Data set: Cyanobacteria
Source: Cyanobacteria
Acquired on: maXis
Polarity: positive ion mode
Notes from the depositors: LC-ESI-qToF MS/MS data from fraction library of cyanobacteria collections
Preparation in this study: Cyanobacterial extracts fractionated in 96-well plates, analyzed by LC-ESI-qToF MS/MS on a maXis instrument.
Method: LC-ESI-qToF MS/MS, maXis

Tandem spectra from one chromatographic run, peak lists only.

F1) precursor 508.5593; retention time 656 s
strong (>30%): 232.9795 273.2231 441.3011 442.3037 476.3083
medium (5-30%): 142.9324 153.0556 223.0870 232.0903 291.1597 302.9791 331.1690 417.2318 437.2049 443.3055 459.3708 467.7974 506.3752

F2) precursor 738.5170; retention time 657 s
strong (>30%): 158.9615 200.0344 226.9517 265.9747 305.2212 362.9253 430.9167 441.3010 463.8937 484.3226 671.3957 725.3362 734.5323 734.5742 735.5466 736.5248 736.5831 736.7325

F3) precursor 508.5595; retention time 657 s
strong (>30%): 437.2346 441.2973 505.3742 505.5085
medium (5-30%): 147.0831 183.1229 226.9484 232.1299 256.3094 288.8892 318.7892 337.1499 417.7363 443.3102 463.3508 471.1056 479.4584 505.3070

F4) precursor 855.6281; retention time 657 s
strong (>30%): 438.5012 441.2956 455.3051 853.5844 853.6564
medium (5-30%): 135.1148 226.9513 418.3426 422.2430 430.9445 439.5102 522.6497 563.4514 586.4611 693.3770 721.4821 775.8884 851.5869

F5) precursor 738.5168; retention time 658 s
strong (>30%): 143.0329 161.0285 226.9522 266.2849 324.0489 362.9265 430.9150 438.5040 511.3457 566.8847 611.3543 722.5481 734.5565 735.4209 735.5320 736.0538 736.5345 736.6147

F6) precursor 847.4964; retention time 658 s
strong (>30%): 226.9521 413.2620 543.2869 545.3076 627.4559
medium (5-30%): 227.2115 255.0591 285.2315 312.1307 320.8577 333.2194 357.2884 413.3257 455.3145 701.3721 765.0632 844.5286 845.6296

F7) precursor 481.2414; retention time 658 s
strong (>30%): 441.2982
medium (5-30%): 105.0143 141.1304 141.1658 206.8757 223.7570 287.1674 289.1335 343.1222 438.3138 441.1265 442.2971 443.3015 447.4227 479.2190 479.2625 479.3832 479.4726

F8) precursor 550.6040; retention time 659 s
strong (>30%): 548.4635
medium (5-30%): 122.0950 141.0926 142.9386 180.1409 223.1323 243.9337 282.3232 311.2980 450.4967 451.2320 470.2227 481.2589 482.2659 483.2756 485.2157 508.5523 548.3488

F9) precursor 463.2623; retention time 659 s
strong (>30%): 140.0803 149.0239 160.0477 226.9492 260.0157 270.1569 293.1880 343.0854 393.2311 394.2143 417.8268 419.3155 434.3398 444.7956 460.4307 461.2210 461.2820 461.4044

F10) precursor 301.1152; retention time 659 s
strong (>30%): 158.0699 187.2315 195.1228 206.9759 232.9802 246.8750 247.1409 258.2793 279.0575 281.2659 283.1694 299.1575 299.2470 299.3021 299.3503

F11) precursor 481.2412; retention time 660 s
strong (>30%): 441.2983 442.2952
medium (5-30%): 127.1475 153.1005 157.1256 165.0536 175.0386 204.0289 214.1548 242.2969 317.7321 328.9142 330.6960 415.2641 462.2690 478.2404 479.2550 479.3266

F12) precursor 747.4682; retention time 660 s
strong (>30%): 221.1421 226.9511 229.0000 247.1410 311.2521 319.2284 330.1208 437.9142 455.3100 493.2834 495.2937 496.3096 545.0521 613.3638 743.5566 744.5387 744.8349 745.5580

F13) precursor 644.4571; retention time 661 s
strong (>30%): 122.0963 123.1065 214.1460 226.9537 243.1164 293.2222 365.1100 449.1589 512.8746 541.3461 611.9353 625.5085 628.4949 641.4260 641.5347 642.4160 642.4680 642.5475

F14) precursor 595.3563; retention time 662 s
strong (>30%): 593.3744 593.5416
medium (5-30%): 136.0580 167.0741 226.9522 253.1742 283.2190 294.9416 325.2589 422.4518 456.3140 512.1660 519.2478 530.4535 550.5798 592.3763 592.5313 593.4498

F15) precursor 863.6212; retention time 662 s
strong (>30%): 226.9503 320.8642 362.9222 441.3001 442.3072 523.3292 797.5227 798.5361 859.5361 860.5410 861.5401 861.5928
medium (5-30%): 245.1266 329.2059 524.3262 551.2606 798.5120 860.6632

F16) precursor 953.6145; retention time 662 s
strong (>30%): 158.9691 226.9498 227.2013 522.5943 523.5990 889.6777 951.6620 951.7128
medium (5-30%): 161.0939 224.1437 259.1046 308.2571 441.3001 503.2398 522.8865 657.4813 822.6150 838.8483

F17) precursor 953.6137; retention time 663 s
strong (>30%): 192.1896 226.9514 416.1800 420.0010 508.6635 522.5954 523.5984 607.4326 678.3309 690.2522 889.6741 890.6711 893.3911 949.7106 950.7083 950.8897 951.6475 951.7175

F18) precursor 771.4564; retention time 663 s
strong (>30%): 158.9635 173.0821 201.1590 226.9520 269.1172 283.2580 362.9237 397.2935 430.9157 469.9228 498.8987 592.5312 634.4028 767.6199 768.6367 769.4305 769.5237 769.8414

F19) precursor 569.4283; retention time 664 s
strong (>30%): 226.9518 362.9282 430.9104 523.5629 566.6167 567.3164 567.3987
medium (5-30%): 122.0974 165.0360 254.2974 262.2319 270.9856 313.2504 375.1916 436.9159 566.3726 566.4547 566.9285

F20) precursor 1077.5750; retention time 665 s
strong (>30%): 149.1400 200.8551 243.9450 342.1283 352.8865 401.0047 528.7617 550.1104 551.1330 631.4114 658.3107 772.4807 1075.3984 1075.7006 1075.7701
medium (5-30%): 417.1567 583.2883 874.7086

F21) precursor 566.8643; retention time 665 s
strong (>30%): 152.1370 158.9727 226.9536 268.2994 282.3164 362.9279 375.2726 455.2196 494.5723 510.5614 520.4840 520.5901 522.5515 523.5577 529.4600 534.3777 563.3439 563.4248

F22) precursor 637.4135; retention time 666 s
strong (>30%): 569.4567 570.4578
medium (5-30%): 185.1165 197.9745 201.0666 207.1881 226.9529 265.1661 295.1476 362.9327 430.9175 457.2172 469.1753 571.4598 634.4032 634.4790 635.4272 635.5349

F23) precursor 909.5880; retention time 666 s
strong (>30%): 156.1394 158.9662 226.9543 264.1883 307.9822 335.2610 362.9270 415.2320 417.0792 491.5291 579.3007 602.8916 770.8439 837.9052 906.6881 906.7095 907.6085 907.6600

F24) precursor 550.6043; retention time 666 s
strong (>30%): 107.0843 177.1711 269.3010 481.2599 529.4587 530.4709 532.4781 547.4697 548.4649
medium (5-30%): 93.0692 171.0700 236.2207 260.2394 467.1988 481.3008 492.5912 517.4824 547.4072

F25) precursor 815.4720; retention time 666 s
strong (>30%): 189.1264 237.1055 270.9742 344.9129 457.3235 469.2787 509.2534 535.2427 540.3071 572.5095 576.9369 586.4500 589.3790 747.5038 813.5495 813.6058 813.6486 813.7225

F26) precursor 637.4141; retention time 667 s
strong (>30%): 569.4535 570.4545
medium (5-30%): 158.9652 199.0943 226.9509 271.1519 362.9292 430.9056 524.2758 534.0358 569.3110 571.4538 572.4594 573.4418 582.6282 634.4929 635.4025 635.4581

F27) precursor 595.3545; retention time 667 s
strong (>30%): 497.2769 525.2855 593.5393
medium (5-30%): 85.9680 166.1448 214.1502 241.1644 243.2143 274.1224 325.2640 326.2679 407.3288 498.2802 521.3090 526.2983 535.6143 562.3680 593.3741

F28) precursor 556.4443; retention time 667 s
strong (>30%): 291.2790 497.2775 498.2819 510.2990 554.3747 554.4109 554.6144 554.8862
medium (5-30%): 122.0971 123.0930 299.1296 440.4158 489.4634 499.2933 516.3138 536.4114 553.3960 554.2941

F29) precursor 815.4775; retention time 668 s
strong (>30%): 150.1279 217.1043 227.2046 315.1967 535.2638 566.3204 668.5244 748.5041 749.5093 770.5381 796.6140 811.5439 811.6624 812.5137 813.5022 813.5569 813.6057 813.7218

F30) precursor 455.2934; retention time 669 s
strong (>30%): 453.3913
medium (5-30%): 322.8675 413.2631 452.5194 453.2882
weak (<5%): 133.0847 158.9617 209.1890 227.2023 289.0927 320.8539 390.2568 405.3191 414.2690 424.2784 432.3137 453.2251 453.2575

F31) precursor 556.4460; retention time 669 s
strong (>30%): 497.2767 498.2847
medium (5-30%): 122.1044 199.0900 220.0157 259.1305 265.9583 291.2767 441.2181 442.2198 476.9958 499.2870 524.8411 533.3508 553.6200 554.3707 554.4466 554.8679

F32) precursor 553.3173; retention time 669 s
strong (>30%): 497.2780 498.2819 550.6258 551.3552 551.6323
medium (5-30%): 72.0003 171.1060 185.1323 268.3085 293.2116 340.2563 385.1549 441.2151 483.2140 499.2903 550.4307 550.4807 551.4836

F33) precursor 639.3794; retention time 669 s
strong (>30%): 569.4544 570.4590
medium (5-30%): 108.0796 175.1174 199.0957 283.2643 311.2967 328.1491 355.7475 569.3120 571.4648 574.4839 634.5791 637.1735 637.4029 637.4332 637.4756 637.5366

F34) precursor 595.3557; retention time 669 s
strong (>30%): 497.2775 593.5400
medium (5-30%): 151.1440 153.1594 188.9946 248.2086 282.3180 308.1771 311.3153 441.2178 464.5132 498.2825 498.3577 525.2943 526.2985 553.3437 593.3736 593.4246

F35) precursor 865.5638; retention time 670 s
strong (>30%): 863.8628
medium (5-30%): 308.2863 363.0146 441.3996 442.3871 453.4988 477.5152 523.4485 563.6038 775.4611 799.7314 861.7596 861.8397 861.9197 862.7798 862.8511 863.7371 864.0009

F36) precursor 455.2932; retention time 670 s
strong (>30%): 453.4992
medium (5-30%): 71.9636 100.1032 144.1405 171.0431 184.9359 185.9361 189.0593 252.9392 315.2307 321.9339 385.3180 413.3672 419.3442 422.3453 425.5007 452.4004 453.3495

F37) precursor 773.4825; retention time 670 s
strong (>30%): 227.0073 493.3979 771.6710
medium (5-30%): 122.1234 159.0087 294.2169 354.3255 363.0142 431.0335 494.4017 499.0260 520.4172 522.4396 567.0205 635.0290 636.5873 769.7089 771.8426

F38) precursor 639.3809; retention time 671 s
strong (>30%): 569.5896 570.5927 636.5933 637.5897
medium (5-30%): 215.2356 283.3287 311.3685 325.2456 365.2508 569.4457 569.6874 614.1863 617.5995 635.6047 636.5814 636.6365 637.4877 637.5473

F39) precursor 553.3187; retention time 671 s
strong (>30%): 550.7613 551.4844 551.7675
medium (5-30%): 122.1287 161.0091 171.1004 214.1828 280.3262 287.2127 437.3528 465.3504 481.4725 497.3968 506.6949 550.4695 550.5776 550.8671 551.5923

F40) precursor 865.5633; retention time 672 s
strong (>30%): 227.0614 321.0182 331.3473 377.4449 431.4749 523.5723 563.7322 568.7272 575.7088 581.6771 701.3293 797.9137 829.9704 848.2025 862.0151 862.0605 863.9613 864.0029

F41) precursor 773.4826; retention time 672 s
strong (>30%): 227.0600 493.5126 771.8593
medium (5-30%): 122.1531 159.0448 337.3638 495.5333 498.4197 499.1424 521.5563 522.5623 522.8382 536.5083 567.1600 739.8306 770.0014 770.9698 771.9759

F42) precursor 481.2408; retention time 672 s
strong (>30%): 441.5105
medium (5-30%): 103.0848 133.1625 175.1911 176.0405 205.2290 269.3058 276.3087 289.3231 293.3186 308.2799 315.3026 413.4554 442.5080 462.7305 474.5288 477.5341 479.5071

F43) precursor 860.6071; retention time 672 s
strong (>30%): 141.1580 211.2351 217.2105 245.0484 315.3202 407.4565 438.7204 439.7172 441.5094 442.5214 523.5807 567.1608 581.6782 723.8510 844.9417 856.9923 858.0717 859.0660

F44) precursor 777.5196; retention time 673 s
strong (>30%): 173.1654 186.1353 198.0635 266.0845 284.3033 287.2274 295.3503 301.3120 495.5348 773.8810 773.9480 774.8862 774.9650 775.2974 775.3782 775.8210 775.9053 775.9823

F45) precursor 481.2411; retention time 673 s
strong (>30%): 441.5096
medium (5-30%): 116.1096 181.2040 184.2202 184.9775 222.1075 241.3047 345.3515 411.4317 413.4589 437.4367 439.7086 442.5149 448.0037 462.7258 478.3823 478.5478 478.7046

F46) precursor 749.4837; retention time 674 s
strong (>30%): 709.7200 710.7252 711.7214
medium (5-30%): 712.7227 745.9827 746.9225 747.2012 747.8585 747.9349
weak (<5%): 227.0575 389.4340 478.7220 495.5190 496.5177 548.6838 683.7512 717.8831 747.0172

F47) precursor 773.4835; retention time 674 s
strong (>30%): 771.8552
medium (5-30%): 159.0420 185.1319 227.0605 494.5560 495.5298 496.5279 499.1424 550.8681 567.1586 583.1870 591.7832 635.1840 636.7240 637.7234 638.7352 706.9647 771.9545

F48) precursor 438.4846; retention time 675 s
strong (>30%): 167.1189 227.0569 306.3053 310.1425 315.3206 315.3595 353.2989 369.3372 370.4590 371.3487 375.3716 399.4406 433.8397

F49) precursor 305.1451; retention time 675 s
strong (>30%): 164.1880 257.2786 269.2963 303.2535 303.2838
medium (5-30%): 129.0239 199.2451 233.0104

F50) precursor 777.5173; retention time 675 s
strong (>30%): 149.1192 217.2054 227.0586 271.2074 314.0741 496.5322 519.5433 773.8850 773.9569 774.0446 774.8895 775.8385 775.9046
medium (5-30%): 203.1698 495.5211 499.1583 735.6738 774.9499

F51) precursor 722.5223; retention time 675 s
strong (>30%): 161.0455 191.1993 257.2211 266.0916 305.3237 337.1523 503.1288 535.5161 543.7769 560.7650 593.7487 683.7817 718.8757 719.1533 719.8218 719.8926 720.1641 720.7602

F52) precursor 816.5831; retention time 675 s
strong (>30%): 122.1340 149.0876 159.0408 165.1737 211.2498 227.0603 239.0809 271.2205 371.3560 563.6977 749.8763 750.8788 752.8721 752.9279 812.9406 813.9661 814.0635 814.9288

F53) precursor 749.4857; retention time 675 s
strong (>30%): 709.7219 710.7259 711.7234
medium (5-30%): 229.2548 693.6810 712.7221 747.2047 747.8657 747.9272
weak (<5%): 319.3784 495.5329 501.1616 683.7663 695.6770 708.7169 711.8103 746.9548 747.0073

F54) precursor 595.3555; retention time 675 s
strong (>30%): 525.5398 593.8250
medium (5-30%): 158.1735 173.1658 173.2234 227.2309 235.1819 243.3007 295.0807 343.3907 348.3179 455.5442 482.5547 529.5786 530.7081 578.7980 592.7346 593.7261

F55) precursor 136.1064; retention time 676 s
strong (>30%): 120.1385 121.1475
medium (5-30%): 56.0278 59.0199 61.0418 105.0302 106.1181 107.1214 108.1353 118.0246 119.1171 121.1242 122.1506 124.1353 133.1237 134.1593

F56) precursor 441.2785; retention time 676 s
strong (>30%): 438.7119 439.7221
medium (5-30%): 67.0753 106.1265 159.0485 217.2754 276.2462 279.1720 376.4176 394.3687 400.3245 423.3931 435.1469 438.4553 439.3634
weak (<5%): 371.3446 439.4208

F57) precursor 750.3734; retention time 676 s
strong (>30%): 709.7205 710.7277 711.7238
medium (5-30%): 693.6898 695.6840 712.7254 713.7321 747.8610 748.2157
weak (<5%): 159.0410 337.3973 439.4927 495.5312 497.5482 694.6874 696.6901 747.2062 748.8698

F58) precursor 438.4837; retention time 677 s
strong (>30%): 103.0708 135.0692 149.0973 180.2278 186.2119 204.1841 217.2151 219.2781 259.1659 261.2676 267.2815 290.3572 301.1079 315.3031 350.0328 369.3450 371.3426

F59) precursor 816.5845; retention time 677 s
strong (>30%): 523.5721 748.8660 749.8719 752.9273 753.9366
medium (5-30%): 153.1261 165.2099 290.3165 313.2916 325.3602 335.3456 400.4878 475.5708 513.5861 735.8113 750.8872 753.8503 776.8610

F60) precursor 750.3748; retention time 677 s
strong (>30%): 709.7218 710.7267 711.7224
medium (5-30%): 712.7261
weak (<5%): 713.7237 747.2007 747.8553 748.2070 748.8696
